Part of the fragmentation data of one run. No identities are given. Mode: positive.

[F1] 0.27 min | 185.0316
(86.0959, 354)  (106.0882, 73)  (112.8904, 103)  (119.9748, 120)  (124.9997, 410)  (125.0209, 999)  (126.0160, 120)  (138.0509, 90)  (142.0306, 81)  (142.9417, 55)  (143.0312, 85)  (166.0449, 107)  (181.0116, 60)  (185.0320, 602)

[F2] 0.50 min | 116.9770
(97.9709, 73)  (98.9794, 208)  (99.0093, 139)  (99.0440, 114)  (101.0206, 102)  (116.9760, 999)

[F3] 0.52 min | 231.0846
(85.0207, 105)  (98.9539, 79)  (100.9432, 79)  (121.1005, 75)  (134.9951, 75)  (137.0494, 79)  (140.9967, 82)  (141.0170, 102)  (149.0341, 79)  (149.9440, 88)  (153.0410, 79)  (177.0613, 82)  (184.9676, 115)  (187.9243, 85)  (188.9694, 95)  (190.9919, 82)  (225.0347, 121)  (231.0820, 999)

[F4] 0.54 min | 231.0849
(80.0120, 160)  (84.9620, 137)  (85.0294, 325)  (126.0255, 179)  (149.9862, 122)  (153.0176, 137)  (153.0413, 151)  (154.9423, 127)  (158.0123, 141)  (173.0803, 141)  (174.9932, 151)  (188.1020, 146)  (190.9874, 122)  (205.0066, 165)  (207.0173, 174)  (208.9745, 179)  (218.9606, 122)  (231.0839, 999)

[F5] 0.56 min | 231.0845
(114.0678, 69)  (128.0621, 80)  (128.9623, 76)  (132.0997, 86)  (133.1111, 135)  (137.1041, 73)  (141.9722, 135)  (153.0464, 232)  (154.0138, 69)  (159.9700, 149)  (167.0477, 83)  (170.0852, 121)  (173.0791, 149)  (175.1358, 145)  (207.1048, 86)  (213.7827, 107)  (221.0764, 111)  (231.0827, 999)

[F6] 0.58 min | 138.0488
(79.0208, 733)  (88.1167, 73)  (92.0578, 107)  (110.0364, 187)  (111.0821, 37)  (113.9789, 100)  (115.9859, 50)  (116.0046, 90)  (119.0340, 117)  (120.0173, 93)  (120.0511, 70)  (125.0093, 37)  (125.0332, 63)  (126.0081, 93)  (138.0509, 999)

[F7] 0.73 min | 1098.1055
(131.0632, 10)  (160.0753, 788)  (161.0783, 116)  (176.0919, 15)  (177.1025, 999)  (178.0750, 14)  (178.1065, 165)  (263.1254, 15)  (269.0872, 12)  (306.0916, 15)  (399.1744, 14)  (402.4268, 15)  (627.4551, 13)  (883.0118, 11)  (919.7081, 12)  (922.0090, 26)  (966.5663, 14)  (1077.6918, 11)

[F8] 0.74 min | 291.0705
(144.1016, 73)  (159.0269, 999)  (160.0324, 76)  (196.0714, 133)  (198.0706, 79)  (205.1442, 79)  (207.0204, 97)  (223.0590, 100)  (245.0977, 64)  (258.1372, 82)  (261.0551, 67)  (272.1105, 79)  (272.9340, 76)  (273.0506, 88)  (274.1972, 73)  (289.1457, 103)  (289.2582, 88)  (291.0681, 551)

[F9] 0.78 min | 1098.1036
(100.9754, 11)  (152.0588, 11)  (159.0652, 21)  (160.0763, 812)  (161.0787, 91)  (177.1022, 999)  (178.1048, 116)  (179.1063, 12)  (291.0759, 15)  (554.9710, 13)  (709.9155, 14)  (757.4572, 12)  (894.6807, 11)  (921.9933, 16)  (923.0217, 18)

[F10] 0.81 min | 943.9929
(137.0471, 125)  (296.1155, 83)  (442.0697, 107)  (454.1796, 71)  (460.0765, 101)  (493.5067, 77)  (494.9742, 68)  (512.0140, 74)  (626.9926, 77)  (630.1196, 68)  (670.1244, 68)  (672.0983, 68)  (703.0102, 86)  (755.9622, 71)  (776.0633, 89)  (802.8788, 77)  (922.0210, 71)  (943.9920, 999)

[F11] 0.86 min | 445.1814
(106.0628, 79)  (114.0577, 65)  (119.0170, 58)  (137.0450, 999)  (138.0465, 150)  (160.0734, 629)  (161.0782, 77)  (177.1029, 433)  (269.0918, 360)  (270.0855, 85)  (277.9852, 77)  (365.1391, 67)  (371.0443, 83)  (386.0729, 62)  (393.9487, 69)  (410.8282, 65)  (424.9617, 79)  (445.1845, 112)

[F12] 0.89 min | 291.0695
(157.0350, 70)  (159.0271, 999)  (160.0312, 145)  (172.1015, 67)  (173.0646, 48)  (177.0338, 54)  (200.0403, 81)  (205.0126, 67)  (220.1311, 86)  (230.1440, 75)  (245.0519, 57)  (247.0856, 57)  (258.1277, 62)  (274.0884, 67)  (275.2531, 65)  (276.1655, 81)  (289.1435, 75)  (291.0683, 643)

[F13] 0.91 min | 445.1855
(105.0701, 35)  (135.0280, 30)  (136.9393, 33)  (137.0450, 999)  (138.0498, 122)  (141.0544, 30)  (160.0744, 579)  (166.0821, 32)  (177.1029, 281)  (237.0399, 42)  (269.0878, 460)  (270.0871, 50)  (272.1020, 30)  (291.0705, 35)  (326.0606, 31)  (366.1463, 44)  (368.9980, 32)  (387.1918, 33)

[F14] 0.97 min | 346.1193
(92.0258, 28)  (136.0611, 700)  (137.0461, 525)  (138.0484, 42)  (145.0229, 29)  (163.8777, 21)  (164.0810, 21)  (178.0665, 29)  (181.0447, 31)  (195.0112, 28)  (231.0428, 28)  (246.9941, 35)  (267.1401, 22)  (268.1031, 999)  (269.1027, 167)  (291.0663, 24)  (306.8972, 23)  (340.9013, 26)

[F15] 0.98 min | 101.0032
(79.0169, 99)  (84.0773, 87)  (101.0026, 999)

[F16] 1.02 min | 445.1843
(137.0463, 999)  (138.0174, 15)  (138.0502, 51)  (160.0752, 522)  (161.0783, 51)  (162.0786, 15)  (177.1016, 256)  (178.1070, 21)  (198.1129, 20)  (239.0049, 19)  (269.0885, 416)  (270.0963, 28)  (271.0876, 25)  (323.0115, 15)  (326.8796, 14)  (353.0112, 15)  (399.2188, 16)  (445.1805, 33)

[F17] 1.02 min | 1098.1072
(159.0277, 21)  (160.0757, 999)  (161.0800, 102)  (177.1026, 719)  (178.1039, 136)  (291.0729, 21)  (922.0062, 22)  (923.0171, 12)

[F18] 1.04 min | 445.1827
(137.0179, 24)  (137.0460, 999)  (138.0493, 45)  (160.0763, 579)  (161.0829, 55)  (177.1035, 204)  (178.1057, 21)  (190.1247, 15)  (192.9776, 13)  (196.1312, 13)  (224.0164, 16)  (232.0807, 14)  (239.0053, 20)  (268.9796, 21)  (269.0489, 22)  (269.0873, 274)  (270.0941, 42)  (316.9965, 14)

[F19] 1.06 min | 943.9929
(147.9038, 120)  (152.0508, 114)  (291.0735, 98)  (327.2292, 86)  (426.9949, 117)  (442.0006, 83)  (479.5161, 77)  (481.5790, 98)  (487.4246, 71)  (523.9606, 80)  (581.0405, 74)  (618.8936, 74)  (718.3083, 129)  (723.9344, 117)  (724.0753, 77)  (758.5895, 65)  (758.6674, 92)  (943.9920, 999)

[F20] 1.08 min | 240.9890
(118.9437, 96)  (120.9819, 91)  (137.0451, 130)  (140.0376, 125)  (151.9492, 96)  (155.9702, 96)  (162.9755, 351)  (166.0837, 77)  (173.0910, 101)  (178.0534, 130)  (180.9820, 533)  (185.9886, 120)  (191.0417, 53)  (198.9582, 250)  (198.9962, 999)  (213.8167, 62)

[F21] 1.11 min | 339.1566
(120.9700, 88)  (134.0559, 92)  (136.0594, 85)  (160.0755, 999)  (175.9771, 88)  (198.9777, 88)  (201.1104, 184)  (207.0627, 108)  (221.0184, 169)  (252.0438, 92)  (286.1223, 127)  (291.0245, 96)  (292.1146, 169)  (298.8648, 100)  (321.1469, 246)  (331.0566, 108)  (337.1003, 111)  (339.1530, 161)

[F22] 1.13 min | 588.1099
(97.0274, 223)  (119.0364, 166)  (136.0619, 390)  (137.0476, 106)  (160.0759, 78)  (177.0237, 96)  (178.0764, 78)  (194.0646, 106)  (195.0121, 85)  (232.0859, 124)  (317.0610, 78)  (348.0721, 290)  (367.1266, 78)  (428.0417, 326)  (524.0542, 273)  (534.2067, 89)  (542.0740, 110)  (588.1069, 999)

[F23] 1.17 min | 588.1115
(97.0248, 77)  (136.0636, 999)  (137.0637, 210)  (174.9973, 84)  (212.9162, 77)  (264.9475, 90)  (348.0729, 353)  (378.0983, 130)  (428.0363, 368)  (443.0463, 118)  (446.3838, 127)  (492.0003, 77)  (498.9802, 111)  (540.5836, 111)  (542.0564, 142)  (542.0891, 102)  (547.2932, 77)  (588.1043, 832)

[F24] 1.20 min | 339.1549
(101.0088, 109)  (131.0527, 95)  (137.0459, 88)  (160.0754, 999)  (161.0752, 85)  (180.9821, 95)  (206.0211, 95)  (229.0988, 85)  (260.9458, 92)  (284.1307, 81)  (287.1689, 138)  (288.0334, 169)  (292.1196, 120)  (292.9721, 81)  (303.2334, 113)  (321.1418, 325)  (337.1001, 240)  (339.1554, 304)

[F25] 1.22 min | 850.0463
(178.0618, 66)  (291.0675, 81)  (340.9328, 76)  (388.0442, 66)  (454.5057, 62)  (480.9876, 62)  (521.9310, 62)  (643.5385, 85)  (652.5547, 76)  (653.3264, 71)  (675.9786, 100)  (772.0463, 66)  (779.9902, 78)  (797.4138, 85)  (808.0067, 999)  (808.9873, 142)  (809.0320, 140)  (850.0502, 413)

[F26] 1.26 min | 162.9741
(79.0225, 83)  (84.9599, 999)  (98.9737, 87)  (102.9453, 90)  (105.0312, 65)  (120.0769, 101)  (123.0039, 108)  (134.9757, 79)  (138.9919, 76)  (150.0753, 72)  (152.9948, 83)  (162.9747, 126)

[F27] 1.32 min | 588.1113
(97.0310, 56)  (136.0615, 999)  (196.0535, 40)  (214.0673, 40)  (232.0615, 40)  (232.0806, 37)  (301.1450, 39)  (348.0719, 177)  (351.8863, 45)  (423.7708, 44)  (428.0406, 327)  (478.9444, 53)  (521.0213, 54)  (524.0551, 170)  (525.0656, 72)  (542.0685, 235)  (544.0614, 40)  (588.1155, 725)

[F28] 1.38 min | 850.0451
(142.9206, 103)  (164.9549, 86)  (216.9465, 90)  (334.0776, 90)  (390.0748, 100)  (404.0870, 100)  (415.2558, 103)  (446.4655, 107)  (570.1245, 141)  (675.9711, 176)  (678.0014, 103)  (695.0070, 103)  (695.0623, 100)  (737.9682, 110)  (807.9236, 148)  (807.9972, 999)  (808.9877, 279)  (850.0402, 534)

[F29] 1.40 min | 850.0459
(177.9784, 86)  (282.0962, 111)  (378.9168, 80)  (463.4694, 117)  (543.9540, 92)  (550.8386, 123)  (590.8239, 74)  (593.3643, 114)  (593.9827, 86)  (648.6565, 92)  (677.9784, 105)  (724.1390, 83)  (785.0510, 80)  (808.0018, 999)  (809.0031, 317)  (810.9501, 71)  (828.6829, 74)  (850.0413, 366)

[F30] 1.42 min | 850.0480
(136.0499, 100)  (175.0219, 75)  (216.0118, 85)  (226.9953, 75)  (227.9302, 72)  (231.9056, 72)  (244.1062, 78)  (254.9759, 72)  (307.9638, 75)  (319.9322, 106)  (386.9583, 100)  (586.8643, 75)  (597.8183, 81)  (769.7003, 78)  (806.6686, 94)  (807.9991, 999)  (808.9911, 335)  (850.0473, 305)

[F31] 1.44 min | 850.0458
(339.9460, 128)  (431.9488, 76)  (451.9568, 83)  (453.0023, 107)  (543.9682, 207)  (554.6652, 104)  (563.9585, 118)  (585.7822, 73)  (675.9775, 149)  (676.0107, 124)  (720.0169, 83)  (766.4153, 80)  (802.9303, 76)  (807.8325, 97)  (807.9093, 104)  (807.9948, 999)  (809.0277, 121)  (850.0428, 318)

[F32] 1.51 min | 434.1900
(79.0189, 115)  (106.0464, 87)  (127.0874, 150)  (129.1020, 87)  (136.0641, 126)  (137.0418, 363)  (138.0305, 91)  (138.0502, 213)  (193.0450, 122)  (227.0634, 99)  (240.1724, 95)  (302.3523, 174)  (305.0869, 138)  (331.2216, 111)  (348.0368, 99)  (370.2771, 158)  (419.8906, 138)  (434.1893, 999)

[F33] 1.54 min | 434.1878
(75.0460, 51)  (97.0274, 82)  (129.1377, 49)  (137.0448, 230)  (138.0477, 163)  (144.0110, 51)  (169.0957, 166)  (175.9663, 51)  (201.0679, 139)  (216.1035, 46)  (217.0938, 47)  (227.1620, 64)  (257.1977, 68)  (272.1447, 60)  (308.0905, 47)  (335.0896, 49)  (422.0341, 53)  (434.1898, 999)

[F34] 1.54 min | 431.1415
(126.0933, 53)  (127.0853, 118)  (136.0599, 115)  (137.0446, 999)  (138.0502, 104)  (141.0906, 44)  (153.0663, 45)  (196.1414, 45)  (212.9272, 44)  (225.1577, 53)  (235.1096, 48)  (244.1168, 45)  (333.0339, 45)  (347.1540, 69)  (374.6515, 48)  (403.1187, 65)  (404.0435, 57)  (429.3115, 45)

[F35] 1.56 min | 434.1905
(101.0732, 37)  (137.0488, 79)  (138.0488, 191)  (169.0990, 95)  (201.0687, 83)  (225.1680, 41)  (252.0791, 68)  (272.0675, 41)  (306.1427, 38)  (325.1566, 50)  (357.1837, 51)  (357.2370, 39)  (367.1144, 37)  (414.1261, 49)  (414.8265, 43)  (416.1693, 40)  (418.1627, 73)  (434.1896, 999)

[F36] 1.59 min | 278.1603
(86.0958, 81)  (125.1302, 83)  (136.0439, 73)  (140.0704, 140)  (145.0728, 226)  (149.0215, 291)  (156.0963, 96)  (172.0677, 81)  (191.0985, 83)  (205.0636, 75)  (214.1423, 239)  (217.0470, 91)  (218.9949, 86)  (235.1183, 91)  (242.1418, 500)  (260.1489, 999)  (261.1502, 154)  (266.1616, 94)

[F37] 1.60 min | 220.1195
(90.0555, 284)  (125.0797, 94)  (132.0422, 109)  (134.9532, 288)  (135.0391, 131)  (150.9512, 180)  (152.9595, 90)  (156.0741, 79)  (158.0595, 82)  (174.1092, 86)  (178.9488, 127)  (184.0966, 94)  (196.9530, 165)  (200.9843, 120)  (202.0578, 94)  (205.9592, 97)  (211.1403, 86)  (220.1197, 999)

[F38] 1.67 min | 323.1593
(84.0797, 129)  (112.0488, 247)  (117.0570, 126)  (119.0346, 112)  (130.0508, 233)  (130.0824, 112)  (131.0711, 123)  (145.0753, 165)  (160.0772, 999)  (165.0213, 123)  (173.0759, 159)  (194.0791, 121)  (264.1382, 129)  (285.7005, 118)  (288.1278, 121)  (289.0748, 148)  (305.1465, 351)  (323.1580, 854)

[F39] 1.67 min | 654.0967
(97.0195, 128)  (135.0336, 154)  (136.0613, 999)  (137.0407, 163)  (137.0648, 299)  (152.0554, 493)  (186.0789, 145)  (208.0748, 150)  (213.0303, 207)  (235.0930, 136)  (330.0608, 145)  (403.0480, 141)  (413.1930, 132)  (445.0237, 132)  (445.9739, 167)  (501.5031, 150)  (652.0674, 185)  (654.1007, 656)

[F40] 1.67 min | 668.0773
(111.0434, 72)  (136.0626, 999)  (137.0677, 134)  (152.0556, 168)  (245.0617, 72)  (293.1018, 84)  (410.0403, 137)  (428.0342, 165)  (429.0371, 96)  (508.0020, 436)  (550.0999, 69)  (571.6568, 89)  (574.0215, 77)  (604.0201, 292)  (612.1120, 110)  (622.0175, 132)  (666.1707, 91)  (668.0762, 604)

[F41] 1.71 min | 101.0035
(88.0076, 43)  (88.0239, 191)  (97.0298, 166)  (98.0175, 45)  (101.0031, 999)

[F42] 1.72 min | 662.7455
(136.0614, 296)  (144.0677, 356)  (145.0494, 241)  (184.0632, 157)  (186.0762, 169)  (187.0754, 169)  (204.0867, 999)  (222.1009, 699)  (226.0719, 212)  (247.1315, 165)  (291.1195, 275)  (313.1445, 195)  (380.6752, 165)  (436.1862, 229)  (471.1713, 178)  (581.7441, 157)  (610.7601, 161)  (660.3236, 195)

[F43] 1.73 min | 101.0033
(79.0181, 163)  (88.0246, 182)  (97.0292, 128)  (101.0027, 999)

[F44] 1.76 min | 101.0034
(78.9281, 88)  (86.0044, 120)  (88.0238, 706)  (97.0269, 134)  (98.9764, 99)  (101.0029, 999)

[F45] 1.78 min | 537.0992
(101.0762, 128)  (130.0537, 214)  (136.0629, 999)  (138.0595, 125)  (155.0428, 125)  (166.0904, 128)  (231.0421, 136)  (359.1171, 128)  (428.0359, 468)  (437.1520, 351)  (449.1918, 139)  (498.4941, 128)  (508.0027, 342)  (509.0041, 128)  (511.5456, 125)  (534.7467, 122)  (535.2710, 142)  (537.0962, 807)

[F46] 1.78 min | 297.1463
(82.0697, 141)  (86.0996, 282)  (126.0556, 167)  (150.0759, 185)  (154.1209, 141)  (164.0743, 136)  (174.0585, 136)  (192.0321, 150)  (211.1512, 167)  (231.0465, 136)  (254.1629, 154)  (255.1619, 229)  (257.1511, 136)  (263.7560, 154)  (285.0789, 194)  (289.1548, 136)  (295.1783, 167)  (297.1437, 999)

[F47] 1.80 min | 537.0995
(136.0600, 999)  (137.0678, 241)  (153.0670, 157)  (174.0266, 179)  (177.0304, 139)  (213.1210, 139)  (231.0480, 146)  (243.0463, 139)  (261.1306, 244)  (306.0722, 146)  (306.1064, 160)  (428.0448, 346)  (437.1519, 160)  (464.1410, 179)  (508.0054, 401)  (518.1813, 171)  (534.2337, 160)  (537.1002, 879)

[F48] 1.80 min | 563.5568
(129.0972, 202)  (136.0635, 999)  (188.0691, 250)  (210.0875, 206)  (213.1181, 173)  (214.0769, 242)  (312.0479, 257)  (314.0380, 231)  (348.1122, 173)  (394.0073, 198)  (428.0386, 478)  (429.2616, 173)  (440.5107, 184)  (481.9572, 228)  (507.9983, 444)  (561.2695, 231)  (561.7834, 209)  (563.5568, 779)

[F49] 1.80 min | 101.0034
(77.0001, 98)  (79.0188, 192)  (88.0229, 543)  (90.9484, 98)  (97.0285, 166)  (101.0025, 999)

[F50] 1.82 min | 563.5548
(136.0626, 999)  (147.1129, 114)  (188.0738, 134)  (213.1248, 118)  (214.1314, 123)  (230.0826, 118)  (298.0967, 129)  (314.0373, 136)  (394.0092, 159)  (410.0249, 200)  (428.0313, 377)  (465.6797, 143)  (507.9975, 277)  (528.4930, 186)  (556.9598, 118)  (561.3092, 238)  (561.7850, 152)  (563.5564, 295)

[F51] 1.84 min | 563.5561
(136.0625, 999)  (137.0600, 289)  (148.0626, 243)  (213.1175, 275)  (279.0922, 215)  (298.0939, 486)  (309.0060, 202)  (314.0506, 325)  (412.9623, 229)  (428.0367, 307)  (472.2513, 220)  (503.5960, 211)  (508.0074, 467)  (527.6915, 220)  (542.0667, 225)  (560.2772, 509)  (561.2991, 257)  (563.5513, 266)

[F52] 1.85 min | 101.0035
(84.0808, 99)  (86.0683, 42)  (87.9840, 111)  (88.0045, 99)  (88.0236, 336)  (90.9492, 84)  (95.0097, 107)  (101.0032, 999)

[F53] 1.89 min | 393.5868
(79.0187, 46)  (84.0825, 41)  (119.0368, 46)  (129.1017, 111)  (130.0516, 55)  (136.0621, 999)  (137.0640, 119)  (178.0726, 50)  (198.0669, 56)  (210.1049, 46)  (239.1004, 41)  (243.0906, 182)  (306.7740, 45)  (341.1237, 110)  (348.0707, 386)  (349.0695, 63)  (359.1333, 145)  (391.8775, 91)

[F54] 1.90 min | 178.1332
(84.9590, 7)  (99.0528, 10)  (101.0039, 219)  (114.9716, 13)  (115.0551, 8)  (119.0163, 8)  (119.0491, 11)  (128.0681, 8)  (130.0639, 10)  (132.0839, 17)  (134.9562, 15)  (147.0949, 8)  (150.0113, 7)  (152.9664, 7)  (160.0756, 45)  (161.1082, 10)  (167.8460, 10)  (178.1334, 999)

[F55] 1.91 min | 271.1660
(85.0269, 35)  (86.0635, 32)  (114.0530, 39)  (118.0901, 31)  (126.0568, 34)  (135.0963, 39)  (139.0638, 29)  (141.0630, 55)  (141.1151, 34)  (159.0773, 45)  (162.0274, 33)  (171.1121, 49)  (181.0827, 33)  (195.0170, 32)  (201.1149, 30)  (206.1424, 36)  (211.2007, 33)  (271.1642, 999)

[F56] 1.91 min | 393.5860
(113.0688, 55)  (116.0697, 53)  (136.0614, 999)  (137.0653, 85)  (143.1207, 56)  (200.0881, 64)  (214.1006, 61)  (243.0873, 108)  (244.1653, 72)  (252.1098, 56)  (272.1333, 53)  (331.1902, 64)  (334.0946, 53)  (341.1205, 70)  (348.0704, 453)  (349.0697, 58)  (353.1835, 53)  (359.1337, 82)

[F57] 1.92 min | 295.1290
(97.0268, 149)  (120.0801, 579)  (136.0750, 402)  (148.1238, 177)  (166.0379, 163)  (166.0817, 472)  (167.0822, 182)  (186.0924, 257)  (190.0806, 154)  (195.1117, 205)  (202.1690, 182)  (205.0649, 149)  (226.1036, 177)  (232.0508, 163)  (243.0799, 182)  (245.1113, 154)  (293.1845, 205)  (295.1324, 999)

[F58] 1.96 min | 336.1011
(120.0776, 163)  (134.0585, 301)  (143.0253, 138)  (147.1119, 169)  (148.0742, 588)  (162.0550, 228)  (169.1121, 129)  (174.0812, 332)  (183.0001, 138)  (189.0332, 757)  (190.0301, 397)  (191.0397, 138)  (263.1261, 146)  (275.1311, 138)  (292.2009, 138)  (333.8704, 135)  (334.1818, 169)  (336.0990, 999)

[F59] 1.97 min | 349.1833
(84.0445, 228)  (105.9137, 121)  (118.0859, 121)  (120.0819, 196)  (122.0736, 113)  (136.0598, 173)  (199.1079, 113)  (231.0500, 173)  (312.1046, 110)  (316.0974, 136)  (318.7520, 118)  (329.1065, 240)  (331.1235, 208)  (333.1465, 153)  (347.1259, 260)  (347.1908, 121)  (347.6768, 133)  (349.1822, 999)

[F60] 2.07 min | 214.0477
(79.0242, 98)  (84.0447, 70)  (86.0953, 60)  (110.0697, 79)  (111.0561, 98)  (122.1067, 98)  (127.8309, 82)  (145.9991, 66)  (155.0927, 101)  (161.9949, 82)  (168.1011, 89)  (169.0723, 76)  (180.1202, 66)  (187.0073, 107)  (190.1002, 63)  (196.1224, 95)  (206.1098, 98)  (214.0494, 999)

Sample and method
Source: Mus musculus
Acquired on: maXis
Title: CalTech murine model autism study
